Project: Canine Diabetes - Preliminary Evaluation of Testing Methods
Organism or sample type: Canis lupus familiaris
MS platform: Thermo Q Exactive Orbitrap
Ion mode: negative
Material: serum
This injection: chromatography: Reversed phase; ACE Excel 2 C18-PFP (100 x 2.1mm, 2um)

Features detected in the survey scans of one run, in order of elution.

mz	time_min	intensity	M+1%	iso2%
124.924	0.78	1.9e5	-	-
231.135	0.78	1.7e5	-	-
280.104	0.78	1.5e5	-	-
100.988	0.78	1.4e5	-	-
176.818	0.78	1.4e5	-	-
300.009	0.78	1.3e5	-	-
343.090	0.78	1.3e5	-	-
302.006	0.78	1.3e5	-	-
281.953	0.78	1.2e5	-	-
247.041	0.78	1.2e5	-	-
212.024	0.78	1.1e5	-	-
180.812	0.78	1.1e5	-	-
202.012	0.78	5.5e5	-	-
287.991	0.78	3.8e5	-	-
166.035	0.78	3.8e5	-	-
350.091	0.78	2.7e5	-	-
182.950	0.78	2.0e5	-	-
204.906	0.78	1.7e5	-	-
349.094	0.78	1.4e5	-	-
148.050	0.78	1.1e5	-	-
307.047	0.78	1.0e5	-	-
349.184	0.78	1.0e5	-	-
354.151	0.78	9.9e4	-	-
244.040	0.78	4.0e5	-	-
201.802	0.78	3.9e5	-	-
232.015	0.78	2.7e5	-	-
293.068	0.78	2.3e5	-	-
201.968	0.78	2.1e5	-	-
162.049	0.78	1.3e5	-	-
206.902	0.78	1.2e5	-	-
258.923	0.78	1.1e5	-	-
164.836	0.79	5.1e5	-	-
138.875	0.79	3.8e5	-	-
342.103	0.79	3.7e5	-	-
333.059	0.79	3.5e5	-	-
136.877	0.79	2.8e5	-	-
116.046	0.79	2.7e5	-	-
247.007	0.79	2.6e5	-	-
149.009	0.79	2.2e5	-	-
286.066	0.79	2.1e5	-	-
193.816	0.79	2.0e5	-	-
74.961	0.79	1.9e5	-	-
214.946	0.79	1.9e5	-	-
307.115	0.79	1.8e5	-	-
172.073	0.79	1.6e5	-	-
218.078	0.79	1.6e5	-	-
269.963	0.79	1.6e5	-	-
378.089	0.79	1.4e5	-	-
335.057	0.79	1.3e5	-	-
136.863	0.79	1.3e5	-	-
267.965	0.79	1.2e5	-	-
264.084	0.79	3.2e5	-	-
154.919	0.79	2.9e5	-	-
379.083	0.79	2.8e5	-	-
196.028	0.79	1.9e5	-	-
175.085	0.79	1.8e5	-	-
140.872	0.79	1.1e5	-	-
116.035	0.79	9.1e4	-	-
78.985	0.79	8.8e4	-	-
213.066	0.79	8.7e4	-	-
435.044	0.79	7.8e4	-	-
308.099	0.79	6.2e5	20	-
296.062	0.79	6.0e5	-	-
71.013	0.79	5.6e5	-	-
271.067	0.79	3.9e5	-	-
245.043	0.79	3.8e5	-	-
134.013	0.79	1.4e5	-	-
250.972	0.79	1.0e5	-	-
132.946	0.79	9.9e4	-	-
194.049	0.79	8.7e4	-	-
332.111	0.79	7.3e4	-	-
118.952	0.79	7.2e4	-	-
188.031	0.80	3.2e5	-	-
166.029	0.80	2.7e5	-	-
431.105	0.80	1.4e5	-	-
253.050	0.80	1.1e5	-	-
238.961	0.80	1.0e5	-	-
368.051	0.80	9.2e4	-	-
444.165	0.80	8.5e4	-	-
266.981	0.80	3.9e5	-	-
213.985	0.80	1.8e5	-	-
293.072	0.80	1.0e5	-	-
208.054	0.80	9.1e4	-	-
236.963	0.80	8.2e4	-	-
97.004	0.80	6.2e5	-	-
158.034	0.80	5.4e5	-	-
310.092	0.80	3.0e5	-	-
778.409	0.80	1.4e5	-	-
312.089	0.80	1.3e5	-	-
702.294	0.80	1.1e5	-	-
737.444	0.80	8.6e4	-	-
119.947	0.80	2.3e5	-	-
544.250	0.80	2.3e5	24	30
140.010	0.80	2.2e5	-	-
214.039	0.80	2.1e5	-	-
156.029	0.80	1.9e5	-	-
155.021	0.80	1.9e5	-	-
427.171	0.80	1.3e5	-	-
111.020	0.80	1.3e5	-	-
854.523	0.80	1.0e5	-	-
